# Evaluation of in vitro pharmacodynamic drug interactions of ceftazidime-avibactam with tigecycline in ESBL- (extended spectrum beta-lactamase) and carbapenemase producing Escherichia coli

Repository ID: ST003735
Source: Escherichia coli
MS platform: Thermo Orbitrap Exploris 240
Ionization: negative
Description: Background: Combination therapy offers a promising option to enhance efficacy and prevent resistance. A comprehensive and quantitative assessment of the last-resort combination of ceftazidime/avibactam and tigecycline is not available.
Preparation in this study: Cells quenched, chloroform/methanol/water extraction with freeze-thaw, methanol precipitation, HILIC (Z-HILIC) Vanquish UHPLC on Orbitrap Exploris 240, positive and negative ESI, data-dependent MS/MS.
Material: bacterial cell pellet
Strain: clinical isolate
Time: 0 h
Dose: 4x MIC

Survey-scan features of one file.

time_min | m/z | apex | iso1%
7.24 | 121.0886 | 1.2e6 | -
7.24 | 73.0296 | 4.0e5 | -
7.24 | 256.9344 | 1.6e5 | -
7.24 | 277.1195 | 1.3e5 | 19
7.24 | 201.8484 | 1.1e5 | -
7.24 | 283.0287 | 9.2e4 | -
7.24 | 251.9177 | 8.6e4 | -
7.25 | 171.0664 | 1.2e5 | -
7.25 | 199.8514 | 1.0e5 | -
7.26 | 114.0562 | 2.2e6 | 5
7.26 | 217.0032 | 1.7e6 | 6
7.27 | 201.0257 | 2.0e6 | 12
7.27 | 156.9910 | 1.0e6 | -
7.27 | 197.8524 | 6.1e5 | -
7.27 | 195.8554 | 5.3e5 | -
7.27 | 173.8314 | 3.9e5 | -
7.27 | 199.8493 | 2.2e5 | 13
7.27 | 240.9698 | 1.9e5 | -
7.27 | 60.0193 | 1.0e5 | -
7.28 | 249.9409 | 1.4e5 | -
7.28 | 242.9271 | 1.1e5 | -
7.28 | 179.0383 | 1.0e5 | -
7.29 | 234.9760 | 2.2e5 | -
7.30 | 235.9738 | 4.0e5 | -
7.30 | 247.9439 | 2.3e5 | -
7.30 | 365.8958 | 1.5e5 | -
7.30 | 367.8929 | 1.4e5 | -
7.30 | 263.8895 | 1.2e5 | -
7.30 | 297.8692 | 8.9e4 | -
7.31 | 61.0181 | 2.2e6 | -
7.31 | 132.8680 | 8.8e5 | -
7.31 | 171.8342 | 6.8e5 | -
7.31 | 165.8375 | 6.3e5 | -
7.31 | 193.8157 | 1.8e5 | -
7.31 | 261.8924 | 1.7e5 | -
7.31 | 202.0291 | 1.2e5 | -
7.31 | 189.8583 | 1.1e5 | -
7.31 | 242.9666 | 1.0e5 | -
7.31 | 158.9892 | 9.3e4 | -
7.31 | 299.8662 | 9.0e4 | -
7.32 | 134.8948 | 1.7e6 | -
7.32 | 114.0562 | 1.1e6 | -
7.32 | 153.8688 | 5.1e5 | -
7.32 | 134.8650 | 4.7e5 | -
7.32 | 155.8658 | 3.5e5 | -
7.32 | 203.0232 | 2.8e5 | -
7.32 | 201.8022 | 2.4e5 | -
7.32 | 187.8612 | 1.6e5 | -
7.33 | 176.8263 | 1.5e6 | -
7.33 | 174.8272 | 1.0e6 | -
7.33 | 164.8363 | 7.8e5 | -
7.33 | 155.9111 | 5.7e5 | 8
7.33 | 136.8918 | 4.0e5 | -
7.33 | 190.8594 | 3.6e5 | -
7.33 | 175.8284 | 3.5e5 | -
7.33 | 136.8634 | 2.8e5 | -
7.33 | 173.0043 | 2.5e5 | -
7.33 | 192.8565 | 2.2e5 | -
7.33 | 178.8232 | 1.8e5 | -
7.33 | 135.8949 | 1.7e5 | -
7.33 | 157.8629 | 7.6e4 | -
7.34 | 61.0181 | 2.0e6 | -
7.34 | 189.8615 | 3.7e5 | -
7.34 | 134.8663 | 2.8e5 | -
7.34 | 229.0831 | 2.4e5 | -
7.34 | 169.8340 | 2.0e5 | -
7.34 | 191.8587 | 1.4e5 | -
7.34 | 193.8541 | 8.6e4 | -
7.34 | 256.8222 | 7.9e4 | -
7.34 | 258.8190 | 7.7e4 | -
7.34 | 191.8566 | 7.6e4 | -
7.36 | 134.8949 | 1.0e6 | -
7.36 | 257.8193 | 1.0e6 | -
7.36 | 255.8222 | 1.0e6 | -
7.36 | 210.9500 | 6.5e5 | 21
7.36 | 166.8368 | 5.7e5 | -
7.36 | 186.9248 | 3.7e5 | -
7.36 | 259.8162 | 3.0e5 | -
7.36 | 219.8455 | 1.5e5 | -
7.37 | 167.8346 | 1.5e6 | -
7.37 | 159.9056 | 1.2e6 | 6
7.37 | 166.8351 | 1.0e6 | -
7.37 | 161.8425 | 3.3e5 | -
7.37 | 194.9060 | 3.0e5 | -
7.37 | 206.9746 | 1.6e5 | -
7.37 | 169.8316 | 1.6e5 | -
7.37 | 203.1039 | 1.1e5 | -
7.37 | 212.9956 | 8.1e4 | -
7.37 | 221.8424 | 7.6e4 | -
7.38 | 134.8948 | 1.3e6 | -
7.38 | 179.9557 | 1.6e5 | -
7.39 | 94.9252 | 5.3e5 | -
7.39 | 170.8365 | 1.4e5 | -
7.39 | 60.0202 | 7.6e4 | -
7.40 | 61.0181 | 1.9e6 | -
7.41 | 152.9368 | 2.4e5 | 15
7.42 | 132.8865 | 1.0e6 | 11
7.43 | 159.9056 | 6.2e5 | -
7.45 | 336.8987 | 2.2e5 | 26
7.45 | 170.9114 | 1.1e5 | -
